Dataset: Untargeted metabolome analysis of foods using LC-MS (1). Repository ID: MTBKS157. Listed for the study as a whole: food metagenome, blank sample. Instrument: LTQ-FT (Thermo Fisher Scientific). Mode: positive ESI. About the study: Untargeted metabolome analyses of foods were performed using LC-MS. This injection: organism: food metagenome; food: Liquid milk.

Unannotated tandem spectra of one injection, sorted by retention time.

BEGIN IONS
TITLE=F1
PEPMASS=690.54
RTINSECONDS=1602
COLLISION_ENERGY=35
492.2596 372
546.4070 259
596.1291 999
654.2475 832
670.0025 197
671.9780 504
END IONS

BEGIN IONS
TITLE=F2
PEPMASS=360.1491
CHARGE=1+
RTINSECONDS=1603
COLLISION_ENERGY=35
128.9959 85
144.1209 47
199.2202 119
254.2327 220
262.0579 170
274.3106 72
306.3062 58
317.0214 66
324.9005 327
331.8817 100
340.9260 40
342.2922 476
342.9518 999
351.1433 141
END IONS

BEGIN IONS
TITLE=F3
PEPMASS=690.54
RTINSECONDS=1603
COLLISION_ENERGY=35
348.1909 60
411.8976 214
420.0618 79
575.3802 195
578.3128 617
589.0051 204
614.1210 126
654.1617 999
672.1141 314
673.0493 188
END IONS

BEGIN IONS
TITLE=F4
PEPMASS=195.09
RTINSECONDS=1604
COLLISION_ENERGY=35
89.0835 37
95.0689 37
121.0182 32
133.0224 42
137.9753 999
177.0477 125
END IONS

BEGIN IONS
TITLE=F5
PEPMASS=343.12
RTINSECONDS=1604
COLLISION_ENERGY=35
144.8582 151
162.8551 182
205.0612 110
229.0532 174
247.1512 127
277.8738 330
278.9984 185
288.9375 108
306.1179 132
324.8259 999
326.2132 389
334.2376 172
END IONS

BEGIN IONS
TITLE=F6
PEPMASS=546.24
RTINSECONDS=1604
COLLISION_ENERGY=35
203.2283 452
235.2753 73
280.2609 58
283.7397 34
306.1301 131
344.0220 653
416.1568 137
434.1061 152
436.6562 465
460.8910 60
498.2781 88
502.5131 42
510.1445 250
528.1013 999
END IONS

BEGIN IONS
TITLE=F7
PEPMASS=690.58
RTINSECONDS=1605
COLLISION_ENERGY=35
393.1923 326
521.3888 819
531.0840 603
597.5438 896
599.9366 357
654.3179 573
671.5005 999
END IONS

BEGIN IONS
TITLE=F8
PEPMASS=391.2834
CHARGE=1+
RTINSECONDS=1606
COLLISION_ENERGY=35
149.1205 999
150.0184 433
166.2065 58
168.0750 507
258.8689 34
260.9182 215
261.7774 181
278.8265 262
279.8477 531
297.7686 47
320.0950 31
356.7664 129
368.8434 49
384.9673 128
END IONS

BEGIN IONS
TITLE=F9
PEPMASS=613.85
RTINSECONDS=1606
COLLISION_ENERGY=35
355.2903 609
433.0809 254
484.2180 129
494.2196 398
516.3375 655
517.6984 877
534.3071 356
575.8777 999
END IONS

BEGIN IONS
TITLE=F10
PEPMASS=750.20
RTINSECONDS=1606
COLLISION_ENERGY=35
542.6135 481
589.6440 229
655.0024 999
698.5001 205
718.6695 301
END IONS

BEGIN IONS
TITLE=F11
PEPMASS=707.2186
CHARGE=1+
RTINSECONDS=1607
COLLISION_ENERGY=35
219.2379 87
365.3147 466
477.5152 150
526.4097 376
591.0247 297
609.6834 123
680.0927 384
689.2284 999
END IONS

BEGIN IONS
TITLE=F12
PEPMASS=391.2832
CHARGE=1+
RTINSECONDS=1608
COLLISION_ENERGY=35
112.9305 100
148.8353 610
149.9906 999
166.9228 554
261.2226 353
280.2833 240
305.9796 107
347.1299 261
353.9487 427
356.0499 203
END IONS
